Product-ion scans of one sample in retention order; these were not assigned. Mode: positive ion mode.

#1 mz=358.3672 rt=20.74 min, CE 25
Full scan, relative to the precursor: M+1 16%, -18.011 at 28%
#1 80.948,1%
#2 90.976,1%
#3 95.085,1%
#4 96.922,2%
#5 107.966,1%
#6 147.116,1%
#7 174.013,1%
#8 340.358,1%
#9 358.367,100%

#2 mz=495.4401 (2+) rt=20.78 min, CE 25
#1 81.070,5%
#2 83.086,6%
#3 85.102,8%
#4 95.086,16%
#5 109.101,12%
#6 183.174,9%
#7 318.791,17%
#8 319.798,5%
#9 336.802,24%
#10 383.140,16%
#11 395.852,8%
#12 436.890,10%
#13 439.203,37%
#14 495.440,100%

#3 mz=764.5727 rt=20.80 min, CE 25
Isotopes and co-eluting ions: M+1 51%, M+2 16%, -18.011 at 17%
#1 87.101,1%
#2 92.861,1%
#3 102.128,100%
#4 156.005,1%
#5 183.054,1%
#6 184.072,2%
#7 214.095,3%
#8 383.794,1%
#9 465.391,1%
#10 467.408,2%
#11 575.498,2%
#12 616.042,1%
#13 647.344,1%

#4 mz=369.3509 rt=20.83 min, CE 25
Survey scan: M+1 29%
#1 80.948,8%
#2 81.070,7%
#3 95.086,12%
#4 96.922,6%
#5 107.967,7%
#6 109.101,10%
#7 123.117,6%
#8 135.117,11%
#9 147.117,17%
#10 149.132,7%
#11 161.132,17%
#12 175.147,7%
#13 215.179,7%
#14 369.350,100%

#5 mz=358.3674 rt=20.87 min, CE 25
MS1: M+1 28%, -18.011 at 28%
#1 80.948,1%
#2 86.929,1%
#3 88.112,1%
#4 90.977,1%
#5 95.086,1%
#6 96.922,2%
#7 106.087,1%
#8 150.031,1%
#9 340.357,2%
#10 358.367,100%

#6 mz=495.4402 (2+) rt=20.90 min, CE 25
#1 81.070,7%
#2 83.086,6%
#3 85.102,8%
#4 95.086,13%
#5 109.101,10%
#6 183.175,9%
#7 216.922,6%
#8 318.792,18%
#9 336.802,26%
#10 383.140,17%
#11 395.852,7%
#12 436.890,10%
#13 439.203,35%
#14 495.440,100%

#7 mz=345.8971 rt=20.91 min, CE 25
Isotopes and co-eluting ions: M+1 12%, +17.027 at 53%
#1 80.948,4%
#2 82.945,2%
#3 87.946,1%
#4 90.977,100%
#5 107.967,3%
#6 135.003,2%
#7 158.964,6%
#8 215.822,1%
#9 277.910,11%
#10 284.294,1%
#11 299.852,1%
#12 302.020,1%

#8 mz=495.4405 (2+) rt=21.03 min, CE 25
#1 81.070,7%
#2 85.102,7%
#3 95.086,15%
#4 109.101,10%
#5 183.174,9%
#6 216.922,6%
#7 318.791,16%
#8 336.802,24%
#9 377.841,6%
#10 383.140,13%
#11 395.850,7%
#12 436.893,9%
#13 439.202,35%
#14 495.440,100%

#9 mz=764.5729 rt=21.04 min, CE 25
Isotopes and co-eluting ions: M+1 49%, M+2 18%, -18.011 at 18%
#1 102.128,100%
#2 184.073,2%
#3 213.093,1%
#4 213.946,3%
#5 226.951,1%
#6 465.390,1%
#7 467.408,2%
#8 468.500,1%
#9 493.422,1%
#10 548.646,1%
#11 575.505,1%

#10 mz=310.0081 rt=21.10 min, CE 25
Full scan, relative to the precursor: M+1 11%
#1 80.948,3%
#2 90.977,100%
#3 95.086,2%
#4 96.922,2%
#5 107.967,3%
#6 133.983,2%
#7 135.116,2%
#8 174.013,12%
#9 242.001,2%
#10 250.179,5%
#11 265.252,11%
#12 292.230,2%
#13 292.263,3%
#14 293.212,3%

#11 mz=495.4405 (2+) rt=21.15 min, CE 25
#1 81.070,7%
#2 83.086,6%
#3 85.102,8%
#4 95.086,15%
#5 109.101,11%
#6 183.174,9%
#7 216.922,11%
#8 318.791,17%
#9 336.802,22%
#10 383.140,14%
#11 395.853,6%
#12 436.892,9%
#13 439.203,35%
#14 495.440,100%

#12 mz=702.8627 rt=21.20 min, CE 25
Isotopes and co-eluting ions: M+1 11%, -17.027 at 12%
#1 89.060,3%
#2 90.977,5%
#3 133.086,3%
#4 158.964,12%
#5 177.112,1%
#6 184.073,5%
#7 226.951,100%
#8 294.938,7%
#9 304.894,1%
#10 362.925,24%
#11 430.912,7%

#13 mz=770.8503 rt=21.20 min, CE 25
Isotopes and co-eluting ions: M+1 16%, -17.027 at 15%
#1 89.060,2%
#2 90.977,6%
#3 133.086,1%
#4 158.964,11%
#5 184.073,8%
#6 226.951,100%
#7 243.941,1%
#8 288.920,1%
#9 294.937,7%
#10 301.811,1%
#11 304.897,1%
#12 362.926,31%
#13 430.912,17%
#14 498.901,1%

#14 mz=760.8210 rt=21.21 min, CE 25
#1 86.097,3%
#2 90.977,3%
#3 158.964,4%
#4 184.073,100%
#5 185.076,2%
#6 198.956,3%
#7 216.922,17%
#8 226.951,30%
#9 294.939,1%
#10 334.931,2%
#11 352.897,12%
#12 362.926,4%
#13 420.884,7%
#14 430.913,2%

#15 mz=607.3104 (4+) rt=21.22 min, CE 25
#1 140.143,100%
#2 141.147,10%
#3 495.265,38%
#4 551.327,41%
#5 607.306,10%
#6 762.699,17%
#7 763.031,39%
#8 763.366,32%
#9 763.699,19%
#10 764.032,7%
#11 1073.974,17%
#12 1074.478,35%
#13 1074.976,28%
#14 1075.475,13%

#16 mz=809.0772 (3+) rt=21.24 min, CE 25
#1 140.143,100%
#2 141.147,8%
#3 158.964,2%
#4 184.073,3%
#5 226.951,5%
#6 750.516,2%
#7 809.076,43%
#8 1073.973,4%
#9 1074.481,7%
#10 1074.980,3%
#11 1143.552,35%
#12 1144.043,55%
#13 1144.535,32%
#14 1145.030,9%

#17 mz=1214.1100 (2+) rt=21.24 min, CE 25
#1 90.977,3%
#2 140.143,61%
#3 141.147,7%
#4 158.964,4%
#5 216.923,1%
#6 226.951,12%
#7 242.925,4%
#8 301.856,2%
#9 362.924,2%
#10 430.913,1%
#11 1144.042,8%
#12 1144.539,8%
#13 1145.047,3%
#14 1214.113,100%

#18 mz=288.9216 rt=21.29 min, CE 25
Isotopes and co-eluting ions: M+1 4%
#1 90.977,100%
#2 220.934,58%
#3 288.922,2%

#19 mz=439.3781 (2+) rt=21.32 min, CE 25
#1 81.070,12%
#2 83.086,6%
#3 85.101,10%
#4 90.977,11%
#5 95.086,17%
#6 102.128,10%
#7 109.101,14%
#8 127.112,7%
#9 155.143,6%
#10 158.964,6%
#11 183.174,18%
#12 371.165,8%
#13 383.140,9%
#14 439.382,100%

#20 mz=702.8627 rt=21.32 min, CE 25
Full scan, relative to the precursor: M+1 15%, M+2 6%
#1 89.060,1%
#2 90.977,5%
#3 133.086,1%
#4 158.964,13%
#5 184.073,4%
#6 226.951,100%
#7 294.938,8%
#8 304.893,2%
#9 339.289,1%
#10 362.925,26%
#11 430.913,7%

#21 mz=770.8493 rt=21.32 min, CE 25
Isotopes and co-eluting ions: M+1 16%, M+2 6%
#1 86.097,1%
#2 90.977,5%
#3 158.964,12%
#4 184.073,12%
#5 226.951,100%
#6 288.921,1%
#7 294.938,6%
#8 304.896,2%
#9 362.874,1%
#10 362.926,30%
#11 430.853,1%
#12 430.913,16%
#13 498.902,1%

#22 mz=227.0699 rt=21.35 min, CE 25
#1 84.960,2%
#2 90.977,100%
#3 125.986,1%
#4 143.996,1%
#5 158.964,17%

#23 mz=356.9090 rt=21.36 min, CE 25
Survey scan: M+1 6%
#1 90.977,52%
#2 220.934,100%
#3 288.921,45%

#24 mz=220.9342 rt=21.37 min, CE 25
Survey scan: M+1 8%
#1 81.070,1%
#2 90.977,100%
#3 93.070,1%
#4 95.086,2%
#5 109.101,1%
#6 118.123,1%
#7 119.086,1%
#8 121.102,1%
#9 133.101,1%
#10 136.953,2%
#11 161.132,2%
#12 165.055,1%
#13 203.144,1%
#14 203.180,2%

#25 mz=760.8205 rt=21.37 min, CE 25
#1 86.097,3%
#2 125.000,1%
#3 158.964,1%
#4 184.073,100%
#5 185.076,2%
#6 216.923,6%
#7 226.951,10%
#8 352.897,4%
#9 362.924,1%
#10 420.884,2%

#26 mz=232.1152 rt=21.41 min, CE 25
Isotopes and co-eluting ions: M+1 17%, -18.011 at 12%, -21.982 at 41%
#1 96.922,12%
#2 106.950,1%
#3 137.059,1%
#4 149.047,1%
#5 151.112,1%
#6 155.070,2%
#7 164.920,13%
#8 169.122,1%
#9 173.081,8%
#10 179.142,1%
#11 190.085,1%
#12 215.091,1%
#13 215.128,4%
#14 232.115,100%

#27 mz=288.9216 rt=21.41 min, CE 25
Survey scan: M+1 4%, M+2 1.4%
#1 90.977,100%
#2 220.934,60%
#3 288.922,2%

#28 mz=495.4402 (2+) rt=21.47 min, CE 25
#1 81.070,7%
#2 85.101,8%
#3 95.086,14%
#4 109.101,13%
#5 183.173,10%
#6 318.792,27%
#7 319.800,7%
#8 336.802,41%
#9 377.842,7%
#10 383.141,12%
#11 395.853,9%
#12 436.891,13%
#13 439.202,31%
#14 495.441,100%

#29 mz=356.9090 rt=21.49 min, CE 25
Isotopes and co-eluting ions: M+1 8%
#1 90.977,55%
#2 95.086,1%
#3 158.964,2%
#4 220.934,100%
#5 261.961,1%
#6 266.924,1%
#7 288.921,50%

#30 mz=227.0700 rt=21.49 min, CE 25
#1 84.960,8%
#2 90.977,100%
#3 102.971,1%
#4 125.986,4%
#5 143.997,7%
#6 158.964,17%
#7 163.027,2%
#8 186.043,1%

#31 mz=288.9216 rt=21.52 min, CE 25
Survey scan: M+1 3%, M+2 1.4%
#1 90.977,100%
#2 220.934,61%
#3 288.921,2%

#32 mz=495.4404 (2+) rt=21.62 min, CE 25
#1 85.102,9%
#2 95.086,16%
#3 109.101,11%
#4 318.792,38%
#5 319.800,11%
#6 336.802,60%
#7 359.817,9%
#8 377.844,12%
#9 378.849,8%
#10 383.140,16%
#11 395.852,21%
#12 436.890,29%
#13 439.203,40%
#14 495.440,100%

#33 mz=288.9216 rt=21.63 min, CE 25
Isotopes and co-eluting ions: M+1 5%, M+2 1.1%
#1 90.977,100%
#2 220.934,59%
#3 288.921,2%

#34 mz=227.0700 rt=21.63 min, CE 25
#1 84.960,16%
#2 90.977,100%
#3 102.971,3%
#4 125.096,2%
#5 125.986,8%
#6 143.997,13%
#7 145.017,1%
#8 158.964,17%
#9 162.007,2%
#10 163.028,5%
#11 167.012,2%
#12 186.043,3%
#13 189.112,2%
#14 191.107,1%

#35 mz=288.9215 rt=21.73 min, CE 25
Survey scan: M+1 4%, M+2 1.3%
#1 90.977,100%
#2 220.934,57%
#3 288.921,2%

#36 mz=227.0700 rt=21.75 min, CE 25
#1 84.960,25%
#2 90.977,100%
#3 102.971,4%
#4 125.096,2%
#5 125.986,13%
#6 143.997,20%
#7 145.017,2%
#8 158.964,17%
#9 162.007,3%
#10 163.027,6%
#11 167.013,3%
#12 186.043,4%
#13 189.112,2%
#14 191.107,2%

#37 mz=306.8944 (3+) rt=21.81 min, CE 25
#1 88.112,5%
#2 90.977,100%
#3 109.101,4%
#4 158.964,8%
#5 164.920,33%
#6 213.744,5%
#7 213.765,5%
#8 216.899,7%
#9 238.907,19%
#10 246.860,4%
#11 260.888,9%
#12 264.871,5%
#13 271.167,4%
#14 289.179,16%

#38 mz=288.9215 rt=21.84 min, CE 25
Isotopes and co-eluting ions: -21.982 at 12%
#1 90.977,100%
#2 220.934,59%
#3 288.922,2%

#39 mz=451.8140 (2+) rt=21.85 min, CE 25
#1 89.060,8%
#2 90.977,10%
#3 145.122,17%
#4 163.133,18%
#5 317.195,20%
#6 320.792,26%
#7 338.802,100%
#8 356.813,13%
#9 361.818,12%
#10 380.850,9%
#11 383.801,8%
#12 410.788,12%
#13 428.797,49%
#14 451.811,10%

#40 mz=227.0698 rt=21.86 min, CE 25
#1 84.960,47%
#2 90.977,100%
#3 102.970,7%
#4 125.096,5%
#5 125.986,24%
#6 143.997,37%
#7 145.017,3%
#8 158.964,16%
#9 162.007,5%
#10 163.027,12%
#11 167.012,6%
#12 186.043,6%
#13 189.111,3%
#14 191.107,3%

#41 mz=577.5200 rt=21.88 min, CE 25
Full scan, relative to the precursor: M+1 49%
#1 81.070,13%
#2 83.086,13%
#3 85.102,8%
#4 90.977,4%
#5 95.086,19%
#6 97.101,10%
#7 109.101,12%
#8 121.101,6%
#9 123.116,6%
#10 135.116,6%
#11 239.236,6%
#12 265.250,7%
#13 330.845,11%
#14 577.515,100%

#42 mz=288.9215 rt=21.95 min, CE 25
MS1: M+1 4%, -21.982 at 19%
#1 90.977,100%
#2 220.934,56%
#3 288.919,2%

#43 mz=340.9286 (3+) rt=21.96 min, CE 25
#1 80.948,31%
#2 81.070,12%
#3 85.102,10%
#4 90.977,62%
#5 95.086,15%
#6 97.102,14%
#7 146.912,38%
#8 164.922,43%
#9 178.902,36%
#10 204.954,65%
#11 232.909,100%
#12 272.943,30%
#13 299.061,31%
#14 299.258,46%

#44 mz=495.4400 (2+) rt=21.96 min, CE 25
#1 95.086,14%
#2 109.101,10%
#3 183.174,9%
#4 318.792,71%
#5 319.799,19%
#6 336.802,68%
#7 337.811,7%
#8 359.820,8%
#9 377.842,15%
#10 383.140,16%
#11 395.851,18%
#12 436.891,19%
#13 439.203,32%
#14 495.440,100%

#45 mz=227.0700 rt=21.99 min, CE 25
#1 84.960,59%
#2 90.977,100%
#3 102.971,9%
#4 125.096,5%
#5 125.986,30%
#6 143.997,43%
#7 145.017,4%
#8 158.964,16%
#9 162.007,6%
#10 163.027,15%
#11 167.013,10%
#12 186.043,8%
#13 189.112,4%
#14 191.106,4%

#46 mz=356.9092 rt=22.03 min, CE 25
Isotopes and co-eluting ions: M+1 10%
#1 81.070,3%
#2 90.977,63%
#3 95.087,2%
#4 129.959,2%
#5 158.964,3%
#6 220.934,100%
#7 226.891,3%
#8 226.952,3%
#9 266.924,3%
#10 288.921,44%
#11 328.862,3%

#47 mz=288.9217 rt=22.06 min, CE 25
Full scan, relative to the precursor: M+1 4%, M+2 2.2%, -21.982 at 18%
#1 90.977,100%
#2 220.934,58%
#3 288.921,2%

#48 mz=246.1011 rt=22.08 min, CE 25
#1 84.960,100%
#2 90.977,25%
#3 125.986,35%
#4 143.997,68%
#5 146.912,22%
#6 151.075,19%
#7 163.027,67%
#8 164.923,61%
#9 169.086,53%
#10 178.902,39%
#11 181.039,16%
#12 186.044,22%
#13 187.096,95%
#14 229.144,28%

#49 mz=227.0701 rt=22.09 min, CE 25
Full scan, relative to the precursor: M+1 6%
#1 84.960,69%
#2 90.977,100%
#3 102.970,11%
#4 125.096,5%
#5 125.986,32%
#6 143.997,52%
#7 145.017,4%
#8 158.964,18%
#9 162.007,6%
#10 163.027,17%
#11 167.012,11%
#12 186.043,10%
#13 189.112,3%
#14 191.106,4%

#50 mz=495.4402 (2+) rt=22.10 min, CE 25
#1 81.070,10%
#2 85.101,6%
#3 90.977,7%
#4 95.086,16%
#5 109.101,10%
#6 183.174,11%
#7 318.792,19%
#8 336.802,34%
#9 377.842,7%
#10 383.140,20%
#11 395.853,10%
#12 436.890,10%
#13 439.201,42%
#14 495.440,100%

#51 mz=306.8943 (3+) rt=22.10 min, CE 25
#1 81.070,2%
#2 88.112,6%
#3 90.977,100%
#4 109.101,4%
#5 147.117,2%
#6 158.963,10%
#7 164.919,16%
#8 216.899,7%
#9 238.907,21%
#10 260.885,8%
#11 289.179,13%
#12 289.215,3%
#13 592.299,2%
#14 919.485,2%

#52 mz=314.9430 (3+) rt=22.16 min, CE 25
#1 90.977,11%
#2 164.920,12%
#3 184.888,24%
#4 203.127,33%
#5 232.890,11%
#6 246.858,27%
#7 250.901,73%
#8 259.190,21%
#9 264.870,26%
#10 268.911,100%
#11 273.917,10%
#12 280.234,21%
#13 291.926,15%
#14 298.243,21%

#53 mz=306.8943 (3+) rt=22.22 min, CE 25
#1 88.112,10%
#2 90.977,100%
#3 158.964,8%
#4 164.920,9%
#5 216.703,3%
#6 216.900,7%
#7 238.907,20%
#8 246.859,5%
#9 260.888,10%
#10 264.870,5%
#11 271.167,3%
#12 289.179,13%
#13 289.216,3%
#14 289.253,4%

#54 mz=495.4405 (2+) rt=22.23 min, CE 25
#1 81.070,8%
#2 90.977,9%
#3 95.086,13%
#4 97.101,5%
#5 109.101,12%
#6 183.174,10%
#7 318.791,20%
#8 336.802,26%
#9 377.839,5%
#10 383.140,18%
#11 395.851,7%
#12 436.892,10%
#13 439.203,42%
#14 495.440,100%

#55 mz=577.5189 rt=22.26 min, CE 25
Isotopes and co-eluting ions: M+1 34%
#1 81.070,14%
#2 83.086,11%
#3 85.101,7%
#4 90.977,4%
#5 95.086,20%
#6 97.101,9%
#7 109.102,11%
#8 111.117,5%
#9 121.101,5%
#10 123.116,6%
#11 135.116,6%
#12 239.236,6%
#13 265.252,10%
#14 577.515,100%

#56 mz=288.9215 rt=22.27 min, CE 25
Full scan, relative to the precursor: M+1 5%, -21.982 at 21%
#1 90.977,100%
#2 220.934,60%
#3 261.961,1%
#4 288.922,2%

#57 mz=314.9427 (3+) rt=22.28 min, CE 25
#1 164.920,8%
#2 184.889,19%
#3 203.127,27%
#4 213.754,9%
#5 232.890,12%
#6 246.859,26%
#7 250.901,65%
#8 259.190,20%
#9 264.869,24%
#10 268.911,100%
#11 273.917,12%
#12 280.235,12%
#13 291.927,12%
#14 298.245,19%

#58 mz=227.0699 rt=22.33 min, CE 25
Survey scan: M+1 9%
#1 84.960,90%
#2 90.977,100%
#3 102.970,13%
#4 120.981,5%
#5 125.096,6%
#6 125.986,43%
#7 143.997,67%
#8 145.017,7%
#9 158.964,16%
#10 162.007,9%
#11 163.027,21%
#12 167.013,15%
#13 186.043,10%
#14 191.106,5%

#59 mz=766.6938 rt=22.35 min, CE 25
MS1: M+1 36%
#1 90.977,20%
#2 95.086,22%
#3 102.006,13%
#4 184.073,33%
#5 213.854,35%
#6 411.336,16%
#7 467.409,100%
#8 493.425,33%
#9 521.456,23%
#10 549.487,52%
#11 577.520,50%
#12 623.714,16%

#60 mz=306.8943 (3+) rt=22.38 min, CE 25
#1 88.112,9%
#2 90.977,100%
#3 158.964,10%
#4 164.920,8%
#5 216.899,9%
#6 238.907,22%
#7 246.859,3%
#8 260.882,9%
#9 261.183,3%
#10 271.167,3%
#11 275.200,4%
#12 289.147,3%
#13 289.177,13%
#14 289.211,3%

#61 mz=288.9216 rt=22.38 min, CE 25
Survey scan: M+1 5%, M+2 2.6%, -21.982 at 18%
#1 90.977,100%
#2 220.934,59%
#3 261.960,1%
#4 288.923,2%

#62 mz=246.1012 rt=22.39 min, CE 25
#1 84.960,100%
#2 90.977,16%
#3 125.986,34%
#4 143.997,56%
#5 146.912,42%
#6 151.075,21%
#7 163.027,66%
#8 164.923,72%
#9 169.086,60%
#10 178.902,54%
#11 181.038,18%
#12 186.043,15%
#13 187.096,99%
#14 229.144,26%

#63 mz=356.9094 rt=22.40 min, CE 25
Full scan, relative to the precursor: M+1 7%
#1 80.948,2%
#2 90.977,55%
#3 91.058,2%
#4 95.086,2%
#5 107.086,2%
#6 158.964,3%
#7 215.758,4%
#8 220.934,100%
#9 226.951,2%
#10 244.902,4%
#11 256.850,2%
#12 288.921,42%
#13 317.204,2%
#14 328.864,5%

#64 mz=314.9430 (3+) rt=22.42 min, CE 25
#1 90.977,8%
#2 164.919,12%
#3 184.888,18%
#4 203.127,24%
#5 232.890,14%
#6 246.859,20%
#7 250.901,76%
#8 259.190,13%
#9 264.870,20%
#10 268.911,100%
#11 273.915,12%
#12 280.235,12%
#13 291.926,10%
#14 298.245,15%

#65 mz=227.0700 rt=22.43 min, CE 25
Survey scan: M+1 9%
#1 84.960,84%
#2 90.977,100%
#3 102.971,14%
#4 120.981,5%
#5 125.096,5%
#6 125.986,43%
#7 143.997,66%
#8 145.017,5%
#9 158.964,15%
#10 162.007,9%
#11 163.028,22%
#12 167.013,13%
#13 186.043,11%
#14 191.106,5%

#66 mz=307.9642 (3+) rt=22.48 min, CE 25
#1 90.977,75%
#2 202.895,40%
#3 214.773,15%
#4 220.905,100%
#5 225.911,16%
#6 226.892,50%
#7 238.915,21%
#8 243.922,91%
#9 244.903,40%
#10 266.927,36%
#11 273.133,14%
#12 284.936,41%
#13 285.009,14%
#14 290.180,17%

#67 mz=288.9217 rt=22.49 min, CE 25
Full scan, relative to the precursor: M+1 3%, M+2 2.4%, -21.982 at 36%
#1 90.977,100%
#2 220.934,61%
#3 242.907,1%
#4 261.961,1%
#5 288.921,1%

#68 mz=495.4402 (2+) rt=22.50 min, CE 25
#1 81.070,7%
#2 85.101,8%
#3 90.977,7%
#4 95.086,15%
#5 109.101,13%
#6 183.174,10%
#7 239.236,7%
#8 318.792,19%
#9 336.802,31%
#10 377.844,7%
#11 383.139,18%
#12 436.891,10%
#13 439.202,46%
#14 495.440,100%

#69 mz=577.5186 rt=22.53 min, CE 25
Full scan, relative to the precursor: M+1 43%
#1 81.070,14%
#2 83.086,15%
#3 85.101,7%
#4 95.086,22%
#5 97.102,11%
#6 109.101,13%
#7 111.117,6%
#8 121.101,6%
#9 123.116,8%
#10 135.116,8%
#11 137.132,5%
#12 239.237,9%
#13 265.252,8%
#14 577.515,100%

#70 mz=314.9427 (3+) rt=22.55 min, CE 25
#1 184.888,17%
#2 203.127,25%
#3 224.922,12%
#4 232.890,14%
#5 246.859,21%
#6 250.901,72%
#7 259.190,16%
#8 264.870,22%
#9 268.911,100%
#10 273.915,12%
#11 280.235,14%
#12 291.927,15%
#13 298.245,15%
#14 310.958,7%

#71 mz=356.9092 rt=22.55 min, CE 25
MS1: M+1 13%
#1 81.070,3%
#2 88.980,2%
#3 90.977,63%
#4 158.964,4%
#5 180.899,2%
#6 213.978,5%
#7 220.934,100%
#8 226.892,2%
#9 244.902,4%
#10 261.965,3%
#11 288.921,42%
#12 328.863,7%

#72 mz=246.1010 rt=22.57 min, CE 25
#1 84.960,100%
#2 90.977,30%
#3 123.081,21%
#4 125.986,39%
#5 143.997,51%
#6 146.912,29%
#7 151.075,22%
#8 163.028,63%
#9 164.923,81%
#10 169.086,54%
#11 178.902,43%
#12 186.044,19%
#13 187.096,95%
#14 229.144,29%

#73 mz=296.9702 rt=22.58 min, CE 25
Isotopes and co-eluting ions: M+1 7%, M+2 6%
#1 90.977,6%
#2 95.086,7%
#3 109.101,5%
#4 204.934,5%
#5 214.917,19%
#6 232.928,100%
#7 243.210,5%
#8 250.938,60%
#9 255.943,15%
#10 256.263,12%
#11 261.220,7%
#12 273.954,6%
#13 274.975,6%
#14 279.231,31%

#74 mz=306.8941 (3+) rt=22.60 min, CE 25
#1 88.112,5%
#2 90.977,100%
#3 99.080,2%
#4 158.964,8%
#5 164.920,5%
#6 216.899,8%
#7 238.906,19%
#8 246.860,3%
#9 260.882,8%
#10 264.869,3%
#11 271.169,4%
#12 289.144,3%
#13 289.179,10%
#14 289.213,3%

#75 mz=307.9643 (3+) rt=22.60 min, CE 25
#1 90.977,92%
#2 202.895,42%
#3 220.906,100%
#4 226.893,62%
#5 238.916,34%
#6 243.922,97%
#7 244.904,58%
#8 261.932,16%
#9 266.930,59%
#10 284.936,61%
#11 285.008,18%
#12 290.180,24%
#13 290.213,17%
#14 301.803,20%

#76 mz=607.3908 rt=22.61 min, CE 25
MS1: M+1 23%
#1 80.949,4%
#2 90.977,5%
#3 170.043,2%
#4 214.915,5%
#5 220.934,4%
#6 288.921,6%
#7 294.881,2%
#8 362.868,4%
#9 383.138,5%
#10 439.203,30%
#11 461.367,2%
#12 495.265,100%
#13 551.327,45%
#14 607.388,13%

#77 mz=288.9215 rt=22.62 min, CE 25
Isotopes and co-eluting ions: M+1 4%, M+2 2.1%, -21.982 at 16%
#1 90.977,100%
#2 220.934,57%
#3 288.920,1%

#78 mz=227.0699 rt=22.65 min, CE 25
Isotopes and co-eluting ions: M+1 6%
#1 84.960,95%
#2 90.977,100%
#3 102.971,16%
#4 120.981,6%
#5 125.096,6%
#6 125.986,48%
#7 143.997,70%
#8 145.017,6%
#9 158.964,18%
#10 162.007,11%
#11 163.028,23%
#12 167.013,15%
#13 186.043,12%
#14 191.106,6%

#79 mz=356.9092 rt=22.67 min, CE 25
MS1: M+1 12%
#1 77.013,2%
#2 90.977,60%
#3 158.964,3%
#4 215.114,3%
#5 220.934,100%
#6 288.922,45%
#7 288.958,3%
#8 301.847,3%
#9 328.861,5%

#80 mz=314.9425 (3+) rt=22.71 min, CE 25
#1 184.889,12%
#2 203.128,26%
#3 224.921,8%
#4 232.891,10%
#5 246.860,19%
#6 250.900,76%
#7 259.190,13%
#8 264.870,16%
#9 268.911,100%
#10 273.916,12%
#11 280.235,12%
#12 286.923,7%
#13 291.926,16%
#14 298.246,13%

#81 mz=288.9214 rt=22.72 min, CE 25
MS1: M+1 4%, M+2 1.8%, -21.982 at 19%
#1 90.977,100%
#2 220.934,58%
#3 261.961,1%
#4 288.921,2%

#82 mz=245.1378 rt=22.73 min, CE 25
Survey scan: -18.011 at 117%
#1 81.071,22%
#2 83.086,18%
#3 97.102,38%
#4 125.096,72%
#5 133.102,20%
#6 149.059,20%
#7 161.132,18%
#8 164.923,30%
#9 167.070,16%
#10 171.102,18%
#11 185.081,41%
#12 189.112,99%
#13 203.127,17%
#14 245.136,100%

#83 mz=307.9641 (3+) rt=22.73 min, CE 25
#1 90.977,62%
#2 202.895,37%
#3 213.761,36%
#4 220.906,95%
#5 225.912,19%
#6 226.893,56%
#7 238.916,21%
#8 243.922,100%
#9 244.903,40%
#10 266.930,34%
#11 267.918,19%
#12 284.936,47%
#13 285.010,20%
#14 290.179,16%

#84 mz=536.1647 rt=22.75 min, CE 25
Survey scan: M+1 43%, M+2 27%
#1 80.948,6%
#2 90.977,20%
#3 91.057,6%
#4 149.045,10%
#5 167.055,21%
#6 239.095,11%
#7 281.050,12%
#8 299.061,100%
#9 330.844,23%
#10 344.976,11%
#11 359.027,12%
#12 415.035,26%
#13 467.818,7%
#14 503.108,8%

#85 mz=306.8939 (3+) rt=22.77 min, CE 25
#1 88.112,13%
#2 90.977,100%
#3 95.086,3%
#4 158.964,10%
#5 164.920,4%
#6 216.143,4%
#7 216.899,8%
#8 238.907,18%
#9 246.860,3%
#10 260.881,11%
#11 264.870,4%
#12 289.178,15%
#13 424.447,3%
#14 826.084,3%

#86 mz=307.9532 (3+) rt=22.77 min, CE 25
#1 90.977,42%
#2 202.895,43%
#3 214.555,12%
#4 214.575,12%
#5 220.906,100%
#6 225.911,27%
#7 226.893,50%
#8 238.916,27%
#9 243.922,92%
#10 244.903,39%
#11 261.931,13%
#12 266.930,27%
#13 267.919,11%
#14 284.935,33%

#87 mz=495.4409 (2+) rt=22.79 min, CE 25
#1 81.070,8%
#2 83.086,6%
#3 85.101,7%
#4 90.977,14%
#5 95.086,13%
#6 109.101,11%
#7 183.174,11%
#8 213.873,10%
#9 318.792,17%
#10 336.802,30%
#11 383.139,14%
#12 436.892,11%
#13 439.204,41%
#14 495.441,100%

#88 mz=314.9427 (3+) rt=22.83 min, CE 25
#1 184.888,22%
#2 203.128,31%
#3 213.863,9%
#4 224.922,10%
#5 232.892,15%
#6 246.859,26%
#7 250.900,78%
#8 259.189,18%
#9 264.869,23%
#10 268.911,100%
#11 273.916,19%
#12 280.234,16%
#13 291.927,18%
#14 298.245,14%

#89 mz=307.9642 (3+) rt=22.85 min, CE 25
#1 90.977,46%
#2 202.895,36%
#3 220.905,100%
#4 225.911,17%
#5 226.893,54%
#6 238.917,20%
#7 243.921,91%
#8 244.904,40%
#9 261.932,19%
#10 266.932,28%
#11 267.919,13%
#12 284.935,43%
#13 285.009,14%
#14 290.211,15%

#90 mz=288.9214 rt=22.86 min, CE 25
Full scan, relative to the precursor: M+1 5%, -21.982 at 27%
#1 90.977,100%
#2 220.934,62%
#3 288.920,2%

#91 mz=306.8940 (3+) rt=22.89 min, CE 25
#1 88.112,8%
#2 90.977,100%
#3 158.964,12%
#4 164.920,4%
#5 208.542,2%
#6 214.560,3%
#7 216.899,9%
#8 238.907,24%
#9 246.860,5%
#10 260.886,10%
#11 264.869,4%
#12 278.896,3%
#13 289.145,2%
#14 289.178,10%

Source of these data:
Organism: Homo sapiens
Acquired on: ABI Sciex 6600 TripleTOF
Strain: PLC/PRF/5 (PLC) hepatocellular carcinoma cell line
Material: Cultured cells
Genotype: wild type
Sample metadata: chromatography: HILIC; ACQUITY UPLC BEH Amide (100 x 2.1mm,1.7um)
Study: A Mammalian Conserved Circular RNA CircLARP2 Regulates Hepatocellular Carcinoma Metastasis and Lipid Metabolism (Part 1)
